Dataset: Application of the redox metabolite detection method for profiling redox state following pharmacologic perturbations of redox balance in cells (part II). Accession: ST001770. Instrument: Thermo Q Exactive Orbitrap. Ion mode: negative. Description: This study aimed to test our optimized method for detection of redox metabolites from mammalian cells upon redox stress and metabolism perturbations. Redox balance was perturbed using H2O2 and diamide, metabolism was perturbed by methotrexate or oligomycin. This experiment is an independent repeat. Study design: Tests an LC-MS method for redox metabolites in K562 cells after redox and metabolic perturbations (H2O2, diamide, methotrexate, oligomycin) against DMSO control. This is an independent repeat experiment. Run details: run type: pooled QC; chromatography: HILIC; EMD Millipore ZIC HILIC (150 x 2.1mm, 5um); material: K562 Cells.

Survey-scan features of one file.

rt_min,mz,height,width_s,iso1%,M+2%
5.91,358.021,3.5e4,7,-,-
5.91,339.928,3.3e4,9,-,-
5.91,468.041,3.1e4,10,-,-
5.91,378.989,2.9e4,9,-,-
5.91,269.212,2.8e4,7,-,-
5.91,239.129,2.6e4,13,-,-
5.91,163.113,2.6e4,42,-,-
5.91,537.045,2.5e4,4,-,-
5.91,600.041,2.5e4,6,-,-
5.91,226.109,2.4e4,7,-,-
5.91,234.150,2.3e4,13,-,-
5.91,225.150,2.2e4,11,-,-
5.91,688.075,2.2e4,4,-,-
5.91,240.012,2.1e4,6,-,-
5.93,449.015,4.1e4,9,-,-
5.93,409.094,3.0e4,7,-,-
5.95,515.063,1.7e5,8,16,-
5.95,295.034,1.3e5,10,-,-
5.95,295.025,1.2e5,10,-,-
5.95,247.994,1.0e5,14,-,-
5.95,183.993,8.7e4,17,-,-
5.95,666.088,7.7e4,6,-,-
5.95,185.118,5.2e4,46,-,-
5.95,689.027,4.9e4,11,60,-
5.95,228.987,4.8e4,8,-,-
5.95,92.022,4.8e4,68,-,-
5.95,199.134,4.7e4,37,-,-
5.95,159.066,4.6e4,17,-,-
5.95,229.959,4.5e4,10,-,-
5.95,399.020,4.1e4,12,-,-
5.95,146.025,4.1e4,136,-,-
5.95,168.029,4.0e4,33,-,-
5.95,210.038,3.3e4,13,-,-
5.95,599.064,3.0e4,8,-,-
5.95,490.875,2.8e4,7,-,-
5.95,337.331,2.3e4,11,-,-
5.95,405.975,2.3e4,9,-,-
5.95,576.984,2.3e4,4,-,-
5.95,302.031,2.3e4,7,-,-
5.95,444.199,2.3e4,16,-,-
